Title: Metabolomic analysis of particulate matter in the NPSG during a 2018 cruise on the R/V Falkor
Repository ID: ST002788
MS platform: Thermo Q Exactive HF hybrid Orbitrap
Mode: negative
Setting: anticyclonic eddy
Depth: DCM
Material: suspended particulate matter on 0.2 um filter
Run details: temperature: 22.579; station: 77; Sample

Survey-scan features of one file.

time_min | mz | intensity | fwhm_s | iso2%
9.30 | 836.675 | 2.4e5 | 10 | -
9.30 | 595.498 | 1.8e5 | 18 | -
9.30 | 408.988 | 1.5e5 | 17 | -
9.30 | 677.000 | 1.5e5 | 11 | -
9.30 | 516.991 | 1.5e5 | 13 | -
9.30 | 381.488 | 1.4e5 | 17 | -
9.30 | 491.488 | 1.3e5 | 20 | -
9.30 | 438.485 | 1.1e5 | 16 | -
9.30 | 692.670 | 1.0e5 | 11 | -
9.30 | 641.664 | 9.4e4 | 11 | -
9.30 | 675.003 | 9.3e4 | 12 | -
9.30 | 568.996 | 8.9e4 | 17 | -
9.30 | 840.669 | 8.9e4 | 11 | -
9.30 | 500.323 | 8.7e4 | 14 | -
9.30 | 496.994 | 8.6e4 | 6 | -
9.31 | 123.948 | 6.2e5 | 23 | -
9.31 | 301.983 | 6.1e5 | 26 | -
9.31 | 330.481 | 5.2e5 | 23 | -
9.31 | 356.983 | 4.6e5 | 25 | -
9.31 | 838.007 | 4.2e5 | 11 | 48
9.31 | 355.985 | 4.1e5 | 18 | -
9.31 | 694.667 | 2.7e5 | 10 | 60
9.31 | 460.993 | 2.7e5 | 27 | -
9.31 | 327.486 | 2.7e5 | 20 | -
9.31 | 623.996 | 2.3e5 | 12 | -
9.31 | 596.496 | 2.2e5 | 14 | -
9.31 | 695.334 | 2.2e5 | 11 | 60
9.31 | 517.990 | 2.1e5 | 23 | 36
9.31 | 622.998 | 2.1e5 | 17 | -
9.31 | 624.995 | 2.1e5 | 8 | -
9.31 | 838.672 | 1.9e5 | 11 | -
9.31 | 621.999 | 1.8e5 | 16 | -
9.31 | 411.983 | 1.7e5 | 20 | -
9.31 | 783.006 | 1.7e5 | 12 | -
9.31 | 693.336 | 1.6e5 | 10 | -
9.31 | 436.488 | 1.5e5 | 20 | -
9.31 | 625.994 | 1.5e5 | 12 | 32
9.31 | 785.004 | 1.5e5 | 12 | 53
9.31 | 599.492 | 1.4e5 | 10 | -
9.31 | 252.974 | 1.3e5 | 27 | -
9.31 | 569.995 | 1.2e5 | 10 | -
9.31 | 570.993 | 1.2e5 | 11 | -
9.31 | 730.003 | 1.1e5 | 7 | -
9.31 | 659.997 | 1.1e5 | 6 | -
9.31 | 571.991 | 1.0e5 | 9 | -
9.31 | 678.996 | 8.8e4 | 9 | -
9.31 | 801.339 | 8.2e4 | 9 | -
9.31 | 732.000 | 8.1e4 | 15 | -
9.31 | 834.679 | 7.8e4 | 12 | -
9.31 | 783.672 | 7.7e4 | 15 | -
9.31 | 514.994 | 7.6e4 | 22 | -
9.33 | 125.945 | 6.8e5 | 30 | -
9.33 | 328.484 | 5.6e5 | 19 | -
9.33 | 303.980 | 5.1e5 | 30 | -
9.33 | 248.979 | 4.7e5 | 11 | -
9.33 | 462.990 | 4.3e5 | 24 | -
9.33 | 246.982 | 4.0e5 | 27 | -
9.33 | 464.987 | 3.2e5 | 22 | 42
9.33 | 409.986 | 3.1e5 | 22 | -
9.33 | 91.966 | 2.7e5 | 28 | -
9.33 | 357.982 | 2.6e5 | 15 | -
9.33 | 515.993 | 2.2e5 | 17 | -
9.33 | 358.980 | 2.1e5 | 16 | -
9.33 | 489.491 | 2.1e5 | 15 | -
9.33 | 407.989 | 2.0e5 | 21 | -
9.33 | 490.490 | 2.0e5 | 17 | -
9.33 | 146.966 | 1.3e5 | 27 | -
9.33 | 499.657 | 1.1e5 | 13 | -
9.33 | 542.494 | 1.0e5 | 13 | -
9.33 | 352.989 | 9.7e4 | 18 | -
9.33 | 434.491 | 8.6e4 | 15 | -
9.33 | 458.996 | 7.8e4 | 22 | -
9.33 | 782.009 | 7.6e4 | 14 | -
9.33 | 640.334 | 7.3e4 | 10 | -
9.33 | 593.501 | 7.2e4 | 7 | -
9.34 | 836.010 | 2.7e5 | 14 | -
9.34 | 435.489 | 1.6e5 | 23 | -
9.34 | 178.949 | 1.5e5 | 27 | -
9.34 | 302.981 | 1.1e5 | 21 | -
9.39 | 128.998 | 2.1e5 | 5 | -
9.43 | 150.860 | 1.0e5 | 32 | -
9.45 | 96.921 | 1.5e5 | 15 | -
9.46 | 84.989 | 7.7e4 | 51 | -
9.51 | 157.907 | 7.1e5 | 25 | 24
9.51 | 62.996 | 3.8e5 | 7 | -
9.51 | 184.007 | 1.1e5 | 78 | -
9.54 | 240.790 | 8.8e4 | 7 | -
9.56 | 244.985 | 1.0e5 | 53 | -
9.56 | 242.786 | 9.2e4 | 5 | -
9.57 | 214.859 | 3.5e5 | 9 | 45
9.57 | 60.983 | 1.6e5 | 6 | -
9.57 | 204.857 | 1.3e5 | 7 | -
9.57 | 208.934 | 9.7e4 | 19 | -
9.57 | 202.860 | 9.5e4 | 10 | -
9.57 | 138.920 | 9.4e4 | 15 | -
9.57 | 192.874 | 8.6e4 | 7 | -
9.57 | 344.979 | 7.7e4 | 19 | -
9.57 | 330.919 | 7.2e4 | 7 | -
9.59 | 186.882 | 5.7e5 | 9 | -
9.59 | 204.848 | 4.9e5 | 8 | -
9.59 | 112.984 | 4.0e5 | 13 | -
9.59 | 320.732 | 3.1e5 | 5 | -
9.59 | 212.862 | 2.8e5 | 8 | -
9.59 | 318.735 | 2.5e5 | 4 | -
9.59 | 322.729 | 2.0e5 | 5 | -
9.59 | 187.883 | 1.6e5 | 8 | -
9.59 | 324.727 | 1.1e5 | 3 | -
9.59 | 140.918 | 1.0e5 | 28 | -
9.59 | 282.771 | 8.2e4 | 4 | -
9.59 | 212.906 | 7.7e4 | 9 | -
9.60 | 169.917 | 2.1e5 | 9 | -
9.60 | 210.840 | 1.6e5 | 8 | -
9.60 | 312.909 | 1.5e5 | 7 | -
9.60 | 205.849 | 1.4e5 | 7 | -
9.60 | 209.843 | 1.3e5 | 7 | -
9.60 | 246.870 | 1.2e5 | 6 | -
9.60 | 60.869 | 1.1e5 | 9 | -
9.60 | 194.988 | 7.4e4 | 44 | -
9.62 | 184.894 | 3.2e5 | 9 | 73
9.62 | 110.933 | 3.0e5 | 12 | -
9.62 | 228.904 | 1.5e5 | 8 | -
9.64 | 160.841 | 3.4e5 | 8 | -
9.64 | 226.907 | 1.3e5 | 10 | -
9.65 | 162.838 | 2.8e5 | 7 | -
9.65 | 136.862 | 2.8e5 | 15 | -
9.65 | 257.939 | 1.5e5 | 16 | -
9.65 | 164.835 | 1.0e5 | 8 | -
9.67 | 134.864 | 6.6e5 | 14 | -
9.67 | 152.947 | 6.1e5 | 19 | -
9.67 | 170.833 | 4.8e5 | 9 | -
9.67 | 166.927 | 4.1e5 | 14 | 35
9.67 | 197.808 | 2.9e5 | 7 | -
9.67 | 195.810 | 2.7e5 | 6 | -
9.67 | 151.950 | 2.3e5 | 19 | -
9.67 | 169.833 | 1.9e5 | 5 | -
9.67 | 167.836 | 1.7e5 | 5 | -
9.67 | 155.058 | 1.6e5 | 21 | -
9.67 | 171.831 | 1.4e5 | 4 | -
9.67 | 199.805 | 1.3e5 | 6 | -
9.67 | 154.944 | 1.1e5 | 10 | -
9.67 | 224.918 | 1.1e5 | 8 | -
9.67 | 174.828 | 1.0e5 | 19 | -
9.68 | 172.830 | 3.0e5 | 6 | -
9.68 | 168.836 | 2.9e5 | 8 | -
9.68 | 208.941 | 1.9e5 | 16 | -
9.68 | 210.938 | 1.9e5 | 7 | -
9.68 | 120.056 | 1.6e5 | 7 | -
9.68 | 74.961 | 1.5e5 | 21 | -
9.68 | 153.948 | 1.3e5 | 9 | -
9.68 | 263.114 | 1.2e5 | 68 | -
9.68 | 61.026 | 1.1e5 | 8 | -
9.68 | 183.067 | 8.1e4 | 9 | -
9.70 | 60.869 | 3.2e5 | 7 | -
9.70 | 127.039 | 1.9e5 | 9 | -
9.70 | 207.953 | 7.2e4 | 7 | -
9.71 | 219.087 | 2.7e5 | 66 | -
9.71 | 60.982 | 2.5e5 | 4 | -
9.71 | 127.075 | 8.7e4 | 12 | -
9.73 | 209.941 | 8.6e4 | 17 | -
9.73 | 168.004 | 8.4e4 | 5 | -
9.74 | 249.098 | 1.1e5 | 37 | -
9.74 | 120.954 | 9.3e4 | 25 | -
9.74 | 83.993 | 8.8e4 | 24 | -
9.76 | 128.031 | 3.1e5 | 14 | -
9.76 | 87.044 | 2.2e5 | 10 | -
9.76 | 201.077 | 1.9e5 | 26 | -
9.76 | 156.942 | 9.3e4 | 7 | -
9.77 | 60.983 | 6.9e5 | 10 | -
9.77 | 132.056 | 6.1e5 | 9 | -
9.77 | 61.001 | 3.0e5 | 6 | -
9.77 | 144.056 | 1.4e5 | 6 | -
9.77 | 202.073 | 1.1e5 | 13 | -
9.77 | 89.013 | 7.5e4 | 16 | -
9.80 | 65.997 | 1.5e5 | 26 | -
9.80 | 128.034 | 9.7e4 | 29 | -
9.82 | 117.003 | 1.1e5 | 17 | -
9.82 | 257.103 | 8.9e4 | 18 | -
9.82 | 113.023 | 8.0e4 | 6 | -
9.83 | 61.017 | 5.5e5 | 14 | -
9.83 | 216.089 | 9.2e4 | 11 | -
9.83 | 111.055 | 8.7e4 | 9 | -
9.83 | 339.904 | 7.3e4 | 9 | -
9.85 | 256.236 | 3.5e5 | 108 | -
9.85 | 105.959 | 2.3e5 | 18 | -
9.85 | 135.944 | 1.3e5 | 37 | -
9.85 | 111.044 | 8.5e4 | 41 | -
9.85 | 63.999 | 8.3e4 | 4 | -
9.87 | 350.867 | 1.1e5 | 27 | -
9.87 | 247.082 | 1.0e5 | 30 | -
9.87 | 256.947 | 9.1e4 | 27 | -
9.87 | 72.992 | 8.8e4 | 9 | -
9.87 | 241.108 | 7.2e4 | 17 | -
9.88 | 159.066 | 4.7e5 | 54 | -
9.88 | 92.024 | 4.0e5 | 4 | -
9.88 | 120.056 | 3.9e5 | 5 | -
9.88 | 157.051 | 3.9e5 | 4 | -
9.88 | 66.009 | 3.9e5 | 4 | -
9.88 | 148.051 | 3.8e5 | 10 | -
9.88 | 122.035 | 3.7e5 | 4 | -
9.88 | 136.051 | 3.5e5 | 4 | -
9.88 | 171.067 | 3.3e5 | 7 | -
9.88 | 130.040 | 3.3e5 | 5 | -
9.88 | 163.062 | 3.2e5 | 4 | -
9.88 | 118.040 | 3.2e5 | 5 | -
9.88 | 92.927 | 3.1e5 | 5 | -
9.88 | 65.013 | 3.0e5 | 9 | -
9.88 | 133.051 | 2.8e5 | 4 | -
9.88 | 186.078 | 2.0e5 | 16 | -
9.88 | 90.009 | 1.8e5 | 3 | -
9.88 | 198.078 | 1.7e5 | 16 | -
9.88 | 93.008 | 1.6e5 | 17 | -
9.88 | 149.046 | 1.5e5 | 4 | -
9.88 | 147.067 | 1.5e5 | 6 | -
9.88 | 172.062 | 1.5e5 | 12 | -
9.88 | 108.019 | 1.4e5 | 15 | -
9.88 | 138.066 | 1.3e5 | 14 | -
9.88 | 208.934 | 1.3e5 | 17 | -
9.88 | 142.916 | 1.3e5 | 35 | -
9.88 | 146.071 | 1.2e5 | 9 | -
9.88 | 190.073 | 1.2e5 | 6 | -
9.88 | 121.040 | 1.2e5 | 17 | -
9.88 | 96.953 | 1.2e5 | 22 | -
9.88 | 99.019 | 9.9e4 | 16 | -
9.88 | 201.113 | 9.0e4 | 30 | -
9.88 | 210.078 | 7.3e4 | 15 | -
9.88 | 101.959 | 7.1e4 | 19 | -
9.90 | 137.035 | 8.8e4 | 21 | -
9.90 | 60.980 | 8.8e4 | 8 | -
9.91 | 145.061 | 2.0e5 | 16 | -
9.93 | 60.967 | 6.9e5 | 12 | -
9.93 | 61.009 | 1.2e5 | 32 | -
9.93 | 116.019 | 1.1e5 | 40 | -
9.93 | 60.974 | 9.2e4 | 18 | -
9.94 | 135.970 | 3.0e5 | 92 | -
9.94 | 125.899 | 2.6e5 | 40 | -
9.94 | 61.027 | 2.2e5 | 32 | -
9.94 | 231.087 | 1.8e5 | 45 | -
9.94 | 149.994 | 1.7e5 | 52 | -
9.94 | 97.065 | 1.7e5 | 66 | -
9.94 | 267.072 | 1.7e5 | 16 | -
9.94 | 227.327 | 1.0e5 | 7 | -
9.96 | 115.003 | 5.6e5 | 25 | -
9.96 | 291.145 | 8.6e4 | 31 | -
9.99 | 60.869 | 4.4e5 | 6 | -
9.99 | 71.013 | 2.4e5 | 16 | -
9.99 | 157.086 | 1.3e5 | 21 | -
10.00 | 93.960 | 2.4e5 | 21 | -
10.00 | 60.974 | 1.2e5 | 11 | -
10.00 | 293.176 | 8.2e4 | 7 | -
10.02 | 91.029 | 5.6e5 | 6 | -
10.02 | 148.051 | 3.6e5 | 7 | -
10.02 | 118.040 | 2.8e5 | 9 | -
10.02 | 133.051 | 2.7e5 | 6 | -
10.02 | 187.061 | 2.4e5 | 51 | -
10.02 | 147.067 | 1.5e5 | 5 | -
10.02 | 160.051 | 1.4e5 | 6 | -
10.02 | 155.070 | 1.1e5 | 54 | -
10.02 | 146.071 | 1.0e5 | 6 | -
10.03 | 60.967 | 4.8e5 | 3 | -
10.03 | 110.035 | 1.7e5 | 16 | -
10.03 | 114.019 | 1.2e5 | 6 | -
10.03 | 61.010 | 1.1e5 | 20 | -
10.03 | 80.011 | 1.0e5 | 33 | -
10.03 | 156.942 | 1.0e5 | 11 | -
10.03 | 96.911 | 9.2e4 | 19 | -
10.03 | 125.060 | 8.0e4 | 24 | -
10.03 | 99.019 | 7.2e4 | 6 | -
10.05 | 123.901 | 6.3e5 | 50 | -
10.05 | 389.126 | 5.7e5 | 11 | -
10.05 | 143.070 | 3.7e5 | 76 | -
10.05 | 257.939 | 2.6e5 | 11 | -
10.05 | 187.097 | 1.8e5 | 49 | -
10.05 | 243.124 | 1.6e5 | 37 | -
10.05 | 388.123 | 1.1e5 | 9 | -
10.06 | 391.123 | 1.9e5 | 15 | -
10.06 | 168.004 | 9.2e4 | 23 | -
10.08 | 375.119 | 2.4e5 | 11 | -
10.08 | 341.109 | 2.0e5 | 15 | -
10.08 | 273.135 | 1.5e5 | 34 | -
10.09 | 352.146 | 3.1e5 | 12 | -
10.09 | 206.075 | 1.7e5 | 42 | -
10.09 | 157.000 | 8.5e4 | 6 | -
10.09 | 199.097 | 7.5e4 | 19 | -
10.11 | 346.872 | 5.2e5 | 70 | -
10.11 | 60.869 | 3.7e5 | 6 | -
10.11 | 115.075 | 3.4e5 | 39 | -
10.11 | 105.959 | 2.8e5 | 47 | -
10.11 | 217.072 | 1.3e5 | 43 | -
10.11 | 127.896 | 1.1e5 | 66 | -
10.11 | 152.034 | 7.3e4 | 14 | -
10.12 | 289.130 | 1.8e5 | 95 | -
10.12 | 119.034 | 9.2e4 | 8 | -
10.14 | 60.947 | 2.8e5 | 30 | -
10.14 | 61.017 | 2.7e5 | 12 | -
10.14 | 61.036 | 2.2e5 | 38 | -
10.14 | 158.007 | 1.1e5 | 26 | -
10.14 | 185.154 | 9.5e4 | 55 | -
10.15 | 161.081 | 2.8e5 | 77 | -
10.15 | 180.029 | 8.0e4 | 14 | -
10.17 | 140.918 | 9.8e4 | 15 | -
10.17 | 153.018 | 8.7e4 | 31 | -
10.17 | 113.023 | 7.2e4 | 16 | -
10.19 | 121.028 | 4.6e5 | 42 | -
10.19 | 157.051 | 3.2e5 | 13 | -
10.19 | 134.035 | 3.1e5 | 19 | -
10.19 | 123.055 | 2.5e5 | 17 | -
10.19 | 121.040 | 1.6e5 | 14 | -
10.19 | 152.970 | 1.1e5 | 37 | -
10.19 | 257.103 | 1.0e5 | 16 | -
10.20 | 118.040 | 4.1e5 | 11 | -
10.20 | 171.067 | 4.0e5 | 19 | -
10.20 | 175.061 | 3.7e5 | 56 | -
10.20 | 130.040 | 3.6e5 | 11 | -
10.20 | 162.066 | 2.2e5 | 19 | -
10.20 | 202.073 | 2.0e5 | 9 | -
10.20 | 172.062 | 1.4e5 | 22 | -
10.20 | 133.040 | 1.3e5 | 9 | -
10.20 | 216.089 | 1.2e5 | 11 | -
10.20 | 160.051 | 1.1e5 | 12 | -
10.20 | 119.024 | 1.1e5 | 16 | -
10.20 | 213.089 | 7.3e4 | 7 | -
10.22 | 129.018 | 6.6e5 | 53 | -
10.23 | 227.322 | 1.7e5 | 55 | -
10.23 | 83.049 | 1.6e5 | 62 | -
10.23 | 61.009 | 1.5e5 | 34 | -
10.23 | 60.979 | 1.1e5 | 5 | -
10.23 | 83.993 | 1.0e5 | 24 | -
10.23 | 63.999 | 8.8e4 | 4 | -
10.25 | 92.024 | 4.0e5 | 9 | -
10.25 | 163.062 | 3.4e5 | 9 | -
10.25 | 122.035 | 2.8e5 | 15 | -
10.25 | 107.024 | 2.6e5 | 4 | -
10.25 | 149.046 | 1.7e5 | 20 | -
10.25 | 114.019 | 1.4e5 | 19 | -
10.25 | 210.078 | 1.3e5 | 12 | -
10.25 | 146.071 | 1.3e5 | 10 | -
10.25 | 96.008 | 1.3e5 | 32 | -
10.25 | 99.019 | 1.2e5 | 6 | -
10.25 | 245.103 | 1.2e5 | 39 | -
10.25 | 190.073 | 9.7e4 | 12 | -
10.26 | 61.002 | 4.4e5 | 9 | -
10.26 | 61.027 | 2.1e5 | 8 | -
10.26 | 137.035 | 1.2e5 | 9 | -
10.26 | 111.019 | 9.9e4 | 5 | -
10.28 | 61.115 | 5.6e5 | 6 | -
10.28 | 60.869 | 5.6e5 | 6 | -
10.28 | 166.054 | 2.1e5 | 91 | -
10.28 | 201.113 | 1.1e5 | 15 | -
10.29 | 203.092 | 1.8e5 | 23 | -
10.29 | 307.140 | 7.7e4 | 9 | -
10.31 | 96.911 | 1.4e5 | 13 | -
10.31 | 94.913 | 1.4e5 | 30 | -
10.31 | 158.007 | 1.1e5 | 28 | -
10.31 | 157.997 | 8.4e4 | 32 | -
10.32 | 105.045 | 2.8e5 | 12 | -
10.32 | 107.043 | 2.5e5 | 21 | -
10.32 | 60.974 | 1.2e5 | 11 | -
10.32 | 168.004 | 8.6e4 | 5 | -
10.32 | 153.018 | 7.6e4 | 9 | -
10.34 | 68.013 | 4.5e5 | 7 | -
10.34 | 136.051 | 4.0e5 | 9 | -
10.34 | 82.040 | 3.1e5 | 9 | -
10.34 | 95.024 | 2.8e5 | 25 | -
10.34 | 65.997 | 2.6e5 | 13 | -
10.34 | 147.067 | 2.2e5 | 15 | -
10.34 | 110.035 | 2.1e5 | 15 | -
10.34 | 124.051 | 2.0e5 | 16 | -
10.34 | 108.019 | 1.9e5 | 4 | -
10.34 | 125.035 | 1.6e5 | 16 | -
10.34 | 100.039 | 1.1e5 | 15 | -
10.34 | 113.034 | 8.6e4 | 7 | -
10.38 | 114.935 | 2.9e5 | 59 | -
10.40 | 99.044 | 2.9e5 | 109 | -
10.40 | 284.268 | 2.6e5 | 50 | -
10.40 | 273.098 | 1.5e5 | 24 | -
10.40 | 217.108 | 1.4e5 | 35 | -
10.40 | 333.156 | 1.2e5 | 62 | -
10.40 | 60.016 | 1.0e5 | 7 | -
10.40 | 151.950 | 9.6e4 | 17 | -
10.41 | 95.979 | 3.2e5 | 74 | -
10.41 | 96.976 | 1.8e5 | 46 | -
10.41 | 203.056 | 1.2e5 | 19 | -
10.41 | 183.067 | 1.0e5 | 6 | -
10.41 | 190.073 | 8.3e4 | 6 | -
10.43 | 60.967 | 4.7e5 | 11 | -
10.44 | 60.869 | 5.9e5 | 8 | -
10.44 | 348.870 | 3.8e5 | 83 | -
10.44 | 138.019 | 1.0e5 | 5 | -
10.46 | 134.071 | 1.2e5 | 14 | -
10.46 | 99.019 | 9.9e4 | 11 | -
10.46 | 96.056 | 9.3e4 | 22 | -
10.47 | 256.947 | 8.2e4 | 12 | -
10.49 | 233.103 | 1.6e5 | 20 | -
10.49 | 154.947 | 1.2e5 | 46 | -
10.49 | 168.004 | 1.1e5 | 34 | -
10.50 | 215.092 | 2.6e5 | 67 | -
10.50 | 146.071 | 1.0e5 | 7 | -
10.52 | 113.060 | 1.2e5 | 84 | -
10.52 | 136.076 | 9.5e4 | 17 | -
10.52 | 117.055 | 7.4e4 | 4 | -
